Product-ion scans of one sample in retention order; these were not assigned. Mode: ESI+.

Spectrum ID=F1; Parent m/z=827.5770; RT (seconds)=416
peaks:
(547.240; 100)
(547.271; 16)
(683.362; 90)
$$$$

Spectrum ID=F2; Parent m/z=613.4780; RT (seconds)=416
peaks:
(107.088; 5)
(133.102; 4)
(301.213; 4)
(317.205; 10)
(319.221; 17)
(335.224; 4)
(336.214; 4)
(415.253; 3)
(452.304; 3)
(499.268; 3)
(523.363; 3)
(523.381; 5)
(525.394; 4)
(574.505; 3)
(577.428; 12)
(595.436; 100)
(596.433; 37)
(597.434; 4)
$$$$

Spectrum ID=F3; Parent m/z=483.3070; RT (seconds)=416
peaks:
(164.122; 2)
(217.123; 2)
(240.228; 4)
(243.119; 2)
(351.275; 2)
(352.687; 2)
(366.086; 2)
(385.230; 3)
(423.286; 100)
(424.286; 31)
(424.304; 6)
(425.091; 3)
(425.280; 2)
(441.335; 4)
(442.309; 2)
(443.301; 2)
(445.288; 5)
(483.307; 19)
$$$$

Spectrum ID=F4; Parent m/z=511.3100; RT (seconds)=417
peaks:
(451.281; 100)
(452.285; 29)
(453.286; 5)
(511.306; 16)
$$$$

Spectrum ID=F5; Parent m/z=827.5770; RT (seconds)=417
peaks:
(107.088; 42)
(255.131; 29)
(335.260; 34)
(349.108; 26)
(547.219; 100)
(547.243; 96)
(655.343; 47)
(658.566; 28)
(665.428; 36)
(666.412; 36)
(684.367; 58)
(684.745; 99)
(685.354; 37)
(700.437; 29)
(715.416; 25)
(788.756; 24)
(808.429; 22)
(811.573; 41)
$$$$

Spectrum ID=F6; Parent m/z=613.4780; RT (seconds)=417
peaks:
(299.201; 3)
(301.214; 4)
(317.207; 11)
(319.227; 19)
(320.234; 3)
(335.225; 6)
(335.254; 5)
(337.270; 3)
(523.376; 24)
(524.383; 7)
(577.423; 5)
(578.423; 8)
(580.128; 3)
(595.432; 100)
(596.406; 8)
(596.435; 27)
(596.487; 4)
(597.440; 7)
$$$$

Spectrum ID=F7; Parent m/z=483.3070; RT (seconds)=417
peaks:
(240.234; 12)
(241.235; 15)
(277.141; 10)
(284.040; 11)
(284.114; 11)
(401.248; 15)
(409.373; 8)
(423.278; 22)
(423.316; 8)
(424.286; 14)
(441.291; 28)
(442.237; 8)
(443.353; 11)
(445.310; 9)
(451.274; 13)
(452.281; 13)
(465.373; 10)
(483.311; 100)
$$$$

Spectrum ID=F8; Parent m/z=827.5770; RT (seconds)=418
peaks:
(135.118; 100)
(273.201; 43)
(285.237; 49)
(369.345; 37)
(379.058; 37)
(379.204; 43)
(404.250; 37)
(480.309; 47)
(521.295; 45)
(560.446; 41)
(597.441; 39)
(611.470; 47)
(616.309; 47)
(650.480; 43)
(667.447; 61)
(689.424; 45)
(811.501; 41)
(812.648; 39)
$$$$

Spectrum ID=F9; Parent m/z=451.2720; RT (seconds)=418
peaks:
(133.099; 27)
(165.087; 43)
(219.102; 86)
(243.142; 46)
(259.097; 31)
(331.202; 51)
(353.264; 27)
(359.236; 31)
(371.169; 100)
(377.285; 33)
(409.309; 27)
(410.265; 26)
(411.282; 94)
(411.485; 31)
(432.308; 30)
(433.254; 40)
(436.317; 33)
(437.308; 40)
$$$$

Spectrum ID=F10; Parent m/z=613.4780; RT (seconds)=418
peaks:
(107.089; 8)
(109.103; 5)
(173.131; 5)
(311.243; 6)
(317.208; 21)
(317.236; 5)
(319.222; 6)
(335.219; 6)
(335.258; 13)
(337.270; 8)
(523.378; 10)
(539.648; 6)
(577.414; 7)
(595.433; 69)
(595.473; 13)
(596.439; 39)
(597.441; 10)
(613.484; 100)
$$$$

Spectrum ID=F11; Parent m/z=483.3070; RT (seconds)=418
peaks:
(89.055; 11)
(141.061; 8)
(145.100; 8)
(177.113; 10)
(187.151; 9)
(209.157; 12)
(240.235; 24)
(240.245; 13)
(401.270; 14)
(441.280; 11)
(441.326; 16)
(443.268; 14)
(445.264; 10)
(446.276; 13)
(451.281; 13)
(465.318; 16)
(465.369; 11)
(483.311; 100)
$$$$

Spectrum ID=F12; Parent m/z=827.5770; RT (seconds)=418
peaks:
(157.084; 71)
(173.136; 100)
(191.069; 51)
(337.271; 51)
(407.178; 69)
(446.327; 67)
(463.352; 49)
(466.348; 51)
(471.087; 82)
(498.327; 62)
(548.247; 49)
(556.362; 47)
(571.309; 53)
(572.271; 53)
(658.530; 96)
(783.508; 56)
(793.499; 51)
(825.537; 62)
$$$$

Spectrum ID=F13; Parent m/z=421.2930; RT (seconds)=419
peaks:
(109.103; 19)
(116.056; 13)
(145.102; 12)
(159.120; 22)
(165.092; 100)
(189.086; 13)
(189.165; 17)
(203.107; 23)
(203.185; 13)
(205.125; 38)
(217.129; 10)
(309.178; 11)
(323.202; 15)
(351.231; 12)
(379.278; 11)
(383.212; 41)
(383.231; 12)
(394.263; 19)
$$$$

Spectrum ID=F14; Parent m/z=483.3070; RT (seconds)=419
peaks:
(69.068; 33)
(89.065; 13)
(149.133; 16)
(181.085; 23)
(221.143; 16)
(240.230; 100)
(241.236; 13)
(317.207; 19)
(329.239; 13)
(376.315; 29)
(424.306; 14)
(424.330; 19)
(431.326; 14)
(442.305; 20)
(443.319; 15)
(445.189; 15)
(445.261; 52)
(483.312; 84)
$$$$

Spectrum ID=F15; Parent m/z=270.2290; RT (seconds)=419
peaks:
(71.089; 13)
(110.040; 6)
(158.155; 100)
(159.152; 10)
(159.163; 10)
(165.089; 11)
(189.150; 26)
(199.156; 11)
(209.134; 16)
(226.133; 13)
(231.075; 14)
(268.222; 12)
$$$$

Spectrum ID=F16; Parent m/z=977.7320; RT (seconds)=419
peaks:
(522.586; 51)
(580.765; 19)
(681.341; 100)
(699.358; 75)
(700.357; 25)
(815.549; 19)
(977.718; 15)
$$$$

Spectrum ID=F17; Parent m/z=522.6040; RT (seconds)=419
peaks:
(227.183; 20)
(245.118; 15)
(308.176; 23)
(378.306; 31)
(465.470; 14)
(475.349; 15)
(480.766; 18)
(481.240; 100)
(481.269; 29)
(481.328; 45)
(481.363; 41)
(482.251; 26)
(482.360; 25)
(483.264; 18)
(483.287; 17)
(483.337; 24)
(483.377; 17)
(513.277; 35)
$$$$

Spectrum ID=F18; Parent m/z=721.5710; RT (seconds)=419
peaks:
(195.121; 38)
(212.203; 43)
(263.092; 40)
(280.256; 54)
(323.210; 55)
(380.304; 48)
(381.325; 66)
(409.257; 100)
(531.326; 38)
(563.348; 52)
(582.500; 45)
(646.447; 74)
(662.574; 37)
(691.447; 37)
(703.459; 35)
(703.500; 35)
(719.443; 54)
(719.498; 58)
$$$$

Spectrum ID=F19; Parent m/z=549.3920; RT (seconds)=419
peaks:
(222.192; 30)
(240.137; 24)
(244.178; 26)
(275.125; 40)
(297.295; 28)
(321.217; 43)
(321.244; 100)
(439.219; 38)
(453.235; 100)
(481.294; 38)
(507.298; 32)
(510.318; 41)
(510.365; 37)
(511.261; 31)
(511.297; 61)
(522.345; 26)
(524.084; 68)
(535.217; 30)
$$$$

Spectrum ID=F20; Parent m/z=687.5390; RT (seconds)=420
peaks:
(177.061; 59)
(267.154; 75)
(277.225; 47)
(278.184; 83)
(291.183; 63)
(335.202; 49)
(335.220; 59)
(337.238; 73)
(376.259; 59)
(390.229; 71)
(391.237; 100)
(393.248; 81)
(445.333; 78)
(506.366; 98)
(573.380; 51)
(629.346; 53)
(657.419; 49)
(672.462; 53)
$$$$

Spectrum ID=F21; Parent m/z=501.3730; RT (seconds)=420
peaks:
(195.093; 5)
(217.165; 5)
(240.228; 4)
(240.239; 7)
(297.125; 2)
(299.271; 3)
(373.241; 5)
(400.965; 8)
(405.217; 3)
(437.297; 3)
(461.299; 4)
(462.310; 10)
(463.278; 4)
(463.311; 10)
(464.300; 3)
(469.230; 2)
(483.259; 3)
(501.378; 100)
$$$$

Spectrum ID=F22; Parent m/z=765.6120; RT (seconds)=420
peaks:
(133.059; 19)
(143.105; 34)
(181.156; 24)
(203.103; 18)
(330.291; 21)
(355.155; 20)
(427.255; 18)
(483.327; 37)
(531.361; 17)
(546.349; 21)
(626.371; 20)
(630.346; 24)
(661.263; 100)
(679.488; 18)
(719.672; 18)
(734.478; 20)
(736.465; 16)
(737.490; 16)
$$$$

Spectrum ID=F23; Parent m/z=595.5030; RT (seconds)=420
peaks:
(83.050; 36)
(111.086; 37)
(117.071; 38)
(129.077; 35)
(133.083; 58)
(145.099; 55)
(173.133; 39)
(177.166; 33)
(183.120; 53)
(243.213; 32)
(287.269; 100)
(344.256; 52)
(355.276; 38)
(371.225; 39)
(381.275; 42)
(521.437; 61)
(542.138; 41)
(579.497; 34)
$$$$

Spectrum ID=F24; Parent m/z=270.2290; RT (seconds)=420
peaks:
(71.085; 7)
(74.066; 4)
(95.090; 3)
(119.088; 5)
(121.102; 4)
(148.090; 8)
(158.154; 100)
(159.157; 8)
(161.094; 3)
(173.131; 3)
(204.114; 3)
(209.135; 16)
(215.051; 5)
(225.167; 4)
(230.743; 3)
$$$$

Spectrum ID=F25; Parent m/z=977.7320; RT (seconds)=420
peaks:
(522.603; 100)
(523.602; 40)
(681.353; 84)
(682.344; 80)
(699.361; 67)
(700.351; 23)
(970.731; 24)
$$$$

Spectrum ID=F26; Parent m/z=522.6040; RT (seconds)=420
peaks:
(189.089; 9)
(245.120; 18)
(246.117; 5)
(417.296; 9)
(480.308; 9)
(481.254; 31)
(481.295; 6)
(481.351; 7)
(481.371; 11)
(482.245; 7)
(482.300; 9)
(482.368; 22)
(483.277; 12)
(483.304; 6)
(483.343; 100)
(484.336; 16)
(484.354; 16)
(485.284; 6)
$$$$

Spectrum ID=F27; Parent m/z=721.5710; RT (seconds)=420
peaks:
(276.228; 48)
(380.311; 74)
(439.180; 100)
(547.307; 52)
(547.370; 74)
(621.386; 48)
(682.986; 61)
(688.554; 52)
(690.375; 51)
(717.600; 84)
$$$$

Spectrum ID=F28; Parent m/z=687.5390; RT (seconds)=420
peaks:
(245.150; 13)
(319.224; 9)
(320.232; 9)
(335.224; 35)
(335.253; 9)
(337.235; 100)
(390.134; 14)
(391.248; 18)
(393.257; 94)
(394.267; 13)
(424.328; 10)
(482.168; 12)
(505.352; 22)
(506.367; 23)
(587.393; 10)
(628.508; 11)
(657.443; 11)
(685.466; 13)
$$$$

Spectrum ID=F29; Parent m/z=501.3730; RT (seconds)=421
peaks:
(223.133; 3)
(224.136; 4)
(299.236; 2)
(333.246; 2)
(373.187; 2)
(400.989; 2)
(459.305; 4)
(460.290; 5)
(460.341; 2)
(461.269; 3)
(461.307; 1)
(462.311; 19)
(463.280; 7)
(463.321; 4)
(464.289; 7)
(484.341; 2)
(491.678; 2)
(501.377; 100)
$$$$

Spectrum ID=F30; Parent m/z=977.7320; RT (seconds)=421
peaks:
(85.067; 26)
(612.383; 24)
(681.344; 100)
(681.370; 43)
(682.327; 31)
(682.351; 37)
(699.353; 91)
(699.375; 30)
(700.341; 40)
(701.358; 16)
(815.532; 17)
(816.524; 18)
$$$$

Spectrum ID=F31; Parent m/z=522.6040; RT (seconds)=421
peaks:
(107.089; 1)
(184.183; 1)
(186.155; 1)
(210.113; 1)
(312.167; 2)
(480.319; 1)
(481.294; 6)
(481.335; 1)
(481.353; 5)
(481.835; 1)
(483.286; 1)
(483.344; 26)
(484.345; 3)
(485.352; 1)
(491.309; 2)
(504.330; 1)
(507.373; 1)
(522.599; 100)
$$$$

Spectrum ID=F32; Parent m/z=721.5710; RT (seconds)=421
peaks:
(218.093; 25)
(290.847; 30)
(291.116; 24)
(298.092; 49)
(348.174; 43)
(380.325; 86)
(405.124; 24)
(417.204; 86)
(487.338; 23)
(507.804; 82)
(536.467; 36)
(609.453; 22)
(661.296; 24)
(662.398; 32)
(664.489; 41)
(704.499; 37)
(715.531; 21)
(719.493; 100)
$$$$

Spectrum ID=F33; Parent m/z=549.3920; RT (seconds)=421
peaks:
(133.095; 24)
(165.096; 21)
(235.050; 19)
(359.122; 25)
(392.325; 30)
(410.378; 18)
(463.316; 17)
(467.231; 17)
(492.322; 18)
(493.300; 18)
(508.341; 29)
(509.229; 47)
(509.323; 17)
(511.253; 100)
(511.283; 42)
(511.355; 21)
(512.257; 40)
(549.400; 54)
$$$$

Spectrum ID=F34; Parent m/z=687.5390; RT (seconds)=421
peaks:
(110.110; 35)
(111.041; 17)
(201.128; 17)
(335.217; 19)
(337.232; 38)
(339.297; 54)
(393.264; 39)
(409.259; 29)
(493.385; 100)
(505.348; 52)
(561.270; 32)
(629.318; 47)
(629.340; 42)
(629.452; 36)
(630.063; 71)
(671.497; 25)
(671.583; 21)
(677.514; 19)
$$$$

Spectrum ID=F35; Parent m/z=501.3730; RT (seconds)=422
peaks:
(167.068; 1)
(214.152; 1)
(299.234; 1)
(300.246; 1)
(345.273; 1)
(359.288; 1)
(393.224; 1)
(459.287; 4)
(459.334; 1)
(460.294; 2)
(461.269; 1)
(461.308; 5)
(462.294; 1)
(462.314; 4)
(463.310; 5)
(465.330; 2)
(483.332; 1)
(501.376; 100)
$$$$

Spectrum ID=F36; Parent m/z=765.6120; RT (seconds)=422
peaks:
(163.116; 30)
(171.107; 18)
(191.987; 16)
(226.123; 32)
(240.169; 36)
(365.260; 20)
(427.264; 23)
(464.410; 29)
(507.435; 18)
(538.349; 25)
(544.345; 100)
(601.212; 21)
(640.514; 44)
(641.514; 50)
(676.391; 18)
(712.052; 18)
(725.491; 22)
(733.490; 52)
$$$$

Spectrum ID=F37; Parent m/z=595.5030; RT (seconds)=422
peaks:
(107.091; 42)
(131.092; 53)
(196.083; 24)
(219.069; 24)
(227.172; 25)
(296.167; 23)
(297.208; 54)
(309.285; 22)
(345.272; 27)
(394.392; 67)
(401.319; 28)
(457.219; 27)
(494.332; 100)
(495.382; 26)
(497.337; 24)
(553.407; 24)
(554.322; 26)
(581.306; 22)
$$$$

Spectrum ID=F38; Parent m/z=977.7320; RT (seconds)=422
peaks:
(132.090; 87)
(201.158; 23)
(335.256; 22)
(339.282; 60)
(339.296; 28)
(340.294; 19)
(522.607; 25)
(531.418; 28)
(617.506; 33)
(681.347; 78)
(686.365; 20)
(699.348; 100)
(700.351; 87)
(718.482; 34)
(815.535; 28)
(862.753; 40)
(917.681; 26)
(960.456; 27)
$$$$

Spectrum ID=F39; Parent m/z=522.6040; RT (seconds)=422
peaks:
(133.087; 42)
(209.118; 23)
(246.091; 26)
(282.160; 40)
(337.115; 22)
(353.233; 23)
(417.293; 22)
(453.254; 32)
(479.387; 25)
(480.320; 36)
(481.298; 100)
(481.332; 55)
(482.282; 30)
(482.329; 24)
(483.300; 29)
(483.330; 73)
(483.356; 63)
(487.291; 21)
$$$$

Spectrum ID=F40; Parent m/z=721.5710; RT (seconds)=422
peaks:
(234.190; 67)
(241.149; 92)
(341.288; 60)
(352.257; 58)
(380.316; 74)
(381.351; 74)
(389.233; 60)
(390.239; 54)
(400.143; 54)
(402.254; 81)
(495.237; 54)
(500.241; 63)
(505.354; 78)
(661.970; 92)
(674.503; 85)
(676.532; 63)
(687.450; 74)
(721.571; 100)
$$$$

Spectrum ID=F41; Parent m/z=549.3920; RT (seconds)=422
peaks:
(155.075; 14)
(173.060; 19)
(173.088; 10)
(280.254; 11)
(337.185; 10)
(478.136; 9)
(493.253; 16)
(509.220; 12)
(511.254; 100)
(511.284; 35)
(511.319; 20)
(511.387; 10)
(512.263; 10)
(516.325; 9)
(518.358; 20)
(519.255; 12)
(532.459; 13)
(534.367; 10)
$$$$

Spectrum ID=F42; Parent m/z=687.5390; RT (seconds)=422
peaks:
(163.035; 55)
(213.114; 78)
(295.103; 31)
(327.193; 30)
(335.220; 35)
(337.235; 97)
(337.271; 57)
(338.239; 70)
(391.253; 33)
(393.262; 100)
(505.353; 50)
(546.328; 30)
(576.399; 50)
(629.337; 56)
(633.450; 40)
(668.535; 37)
(672.439; 33)
(685.444; 32)
$$$$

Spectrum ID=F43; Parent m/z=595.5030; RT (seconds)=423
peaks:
(133.088; 35)
(184.167; 31)
(217.086; 70)
(260.054; 56)
(279.231; 31)
(298.199; 43)
(324.287; 32)
(344.258; 35)
(357.269; 100)
(376.267; 46)
(377.225; 51)
(393.349; 29)
(416.167; 93)
(548.191; 41)
(552.355; 34)
(553.302; 47)
(559.445; 26)
(561.380; 41)
$$$$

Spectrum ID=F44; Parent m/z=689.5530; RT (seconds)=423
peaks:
(337.212; 80)
(337.237; 100)
(393.259; 73)
$$$$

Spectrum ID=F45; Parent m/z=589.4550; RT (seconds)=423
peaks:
(588.415; 1)
(589.333; 1)
(589.429; 100)
(589.612; 1)
(589.711; 1)
$$$$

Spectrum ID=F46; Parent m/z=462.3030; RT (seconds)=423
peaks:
(175.151; 4)
(237.158; 4)
(255.047; 9)
(297.224; 3)
(299.196; 3)
(299.233; 100)
(300.237; 13)
(309.186; 5)
(310.193; 4)
(317.204; 6)
(346.269; 3)
(351.203; 7)
(407.183; 6)
(407.215; 4)
(416.329; 4)
(420.208; 6)
(422.794; 4)
(427.351; 4)
$$$$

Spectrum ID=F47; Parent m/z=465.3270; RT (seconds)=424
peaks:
(125.071; 20)
(164.047; 30)
(171.111; 22)
(190.095; 89)
(193.045; 20)
(218.205; 100)
(220.129; 54)
(239.175; 20)
(241.201; 28)
(247.160; 24)
(267.179; 36)
(283.175; 26)
(316.205; 41)
(383.297; 24)
(423.297; 25)
(427.276; 26)
(450.346; 26)
(461.781; 36)
$$$$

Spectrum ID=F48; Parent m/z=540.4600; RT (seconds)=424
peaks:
(89.061; 66)
(133.087; 100)
(177.111; 18)
(327.203; 78)
(327.344; 12)
(328.209; 24)
(357.375; 17)
(409.284; 29)
(437.287; 24)
(479.320; 26)
(521.325; 52)
(521.406; 11)
(522.326; 18)
(522.354; 15)
(523.255; 13)
$$$$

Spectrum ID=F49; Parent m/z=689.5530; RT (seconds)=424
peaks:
(133.081; 64)
(139.114; 36)
(184.069; 43)
(213.106; 46)
(251.170; 33)
(309.261; 42)
(311.237; 34)
(320.290; 58)
(335.209; 84)
(336.222; 35)
(338.212; 51)
(393.267; 55)
(429.109; 33)
(493.374; 49)
(545.333; 43)
(587.398; 48)
(611.427; 43)
(630.339; 100)
$$$$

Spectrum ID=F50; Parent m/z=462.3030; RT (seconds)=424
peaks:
(156.977; 19)
(172.107; 14)
(174.127; 21)
(185.139; 23)
(199.144; 18)
(207.099; 66)
(239.087; 56)
(267.180; 19)
(299.239; 100)
(300.251; 20)
(355.224; 22)
(356.260; 25)
(423.263; 16)
(423.283; 17)
(431.277; 18)
(444.347; 21)
(445.293; 23)
(448.388; 18)
$$$$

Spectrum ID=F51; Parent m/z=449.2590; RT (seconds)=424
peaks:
(89.063; 46)
(133.089; 94)
(145.108; 37)
(149.127; 35)
(155.068; 56)
(192.068; 50)
(219.095; 37)
(227.142; 42)
(239.140; 51)
(239.150; 100)
(243.141; 38)
(245.219; 34)
(263.111; 34)
(281.116; 35)
(329.252; 59)
(369.211; 58)
(419.282; 64)
(431.320; 41)
$$$$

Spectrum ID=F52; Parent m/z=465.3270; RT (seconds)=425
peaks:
(67.053; 28)
(95.082; 16)
(109.101; 20)
(122.110; 20)
(133.085; 38)
(183.098; 16)
(214.057; 35)
(253.129; 26)
(383.237; 19)
(403.345; 16)
(423.284; 20)
(425.233; 28)
(425.339; 21)
(426.285; 20)
(427.301; 17)
(437.325; 36)
(447.337; 23)
(465.330; 100)
$$$$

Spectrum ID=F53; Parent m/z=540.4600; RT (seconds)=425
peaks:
(89.063; 42)
(409.287; 100)
(521.338; 91)
(522.342; 37)
$$$$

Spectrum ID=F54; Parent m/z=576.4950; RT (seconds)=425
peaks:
(81.069; 21)
(92.980; 17)
(136.047; 18)
(146.040; 22)
(148.127; 100)
(163.042; 45)
(215.039; 17)
(221.016; 25)
(239.121; 21)
(279.228; 19)
(320.248; 29)
(333.187; 17)
(336.230; 45)
(414.250; 21)
(415.249; 20)
(415.291; 27)
(421.284; 33)
(559.402; 17)
$$$$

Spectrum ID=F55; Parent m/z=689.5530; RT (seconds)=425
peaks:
(173.080; 32)
(184.072; 33)
(275.192; 30)
(333.218; 58)
(337.237; 41)
(339.294; 33)
(352.227; 37)
(375.246; 66)
(393.270; 67)
(409.273; 36)
(413.265; 28)
(432.163; 100)
(465.378; 27)
(535.351; 34)
(629.320; 29)
(652.351; 73)
(671.555; 41)
(689.561; 71)
$$$$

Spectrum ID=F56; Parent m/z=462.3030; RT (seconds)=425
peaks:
(81.067; 42)
(95.087; 63)
(161.113; 35)
(202.106; 45)
(239.146; 57)
(246.122; 51)
(257.119; 47)
(293.114; 36)
(317.227; 42)
(371.301; 45)
(377.171; 44)
(403.259; 36)
(405.236; 38)
(418.340; 38)
(419.233; 38)
(443.104; 42)
(443.361; 60)
(462.297; 100)
$$$$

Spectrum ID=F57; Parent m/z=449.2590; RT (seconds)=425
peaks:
(89.060; 77)
(133.085; 100)
(137.131; 12)
(149.060; 12)
(177.109; 13)
(201.166; 25)
(207.115; 13)
(215.179; 35)
(219.027; 14)
(239.153; 82)
(271.273; 13)
(303.213; 13)
(344.031; 13)
(371.265; 14)
(379.300; 26)
(380.300; 13)
(405.335; 14)
(433.297; 14)
$$$$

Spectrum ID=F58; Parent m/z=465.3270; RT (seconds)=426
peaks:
(124.122; 40)
(152.062; 57)
(180.042; 51)
(239.151; 49)
(262.091; 47)
(285.218; 100)
(299.242; 55)
(304.212; 36)
(304.317; 61)
(311.183; 40)
(311.290; 36)
(347.211; 60)
(368.359; 44)
(385.173; 67)
(425.306; 61)
(427.239; 60)
(427.283; 70)
(451.277; 40)
$$$$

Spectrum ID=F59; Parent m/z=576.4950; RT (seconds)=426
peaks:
(135.045; 46)
(147.117; 44)
(155.113; 56)
(163.037; 80)
(164.029; 34)
(185.134; 34)
(229.148; 49)
(232.976; 34)
(261.021; 37)
(301.087; 58)
(319.042; 46)
(393.324; 46)
(434.186; 100)
(475.376; 41)
(489.004; 39)
(528.220; 45)
(558.453; 58)
(559.433; 77)
$$$$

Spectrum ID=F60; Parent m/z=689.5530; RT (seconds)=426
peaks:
(93.072; 28)
(245.208; 54)
(261.206; 59)
(267.069; 21)
(298.224; 25)
(310.282; 21)
(320.230; 30)
(337.228; 43)
(352.209; 30)
(391.233; 27)
(393.240; 48)
(433.191; 22)
(507.350; 29)
(566.251; 23)
(577.356; 44)
(594.402; 21)
(630.327; 100)
(687.445; 25)
$$$$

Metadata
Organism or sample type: Lecanicillium psalliotae
Instrument: Xevo TQ MS
Study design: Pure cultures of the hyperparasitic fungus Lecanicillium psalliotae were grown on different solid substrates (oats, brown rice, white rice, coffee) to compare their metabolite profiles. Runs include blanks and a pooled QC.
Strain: H35
Medium: oats
Project: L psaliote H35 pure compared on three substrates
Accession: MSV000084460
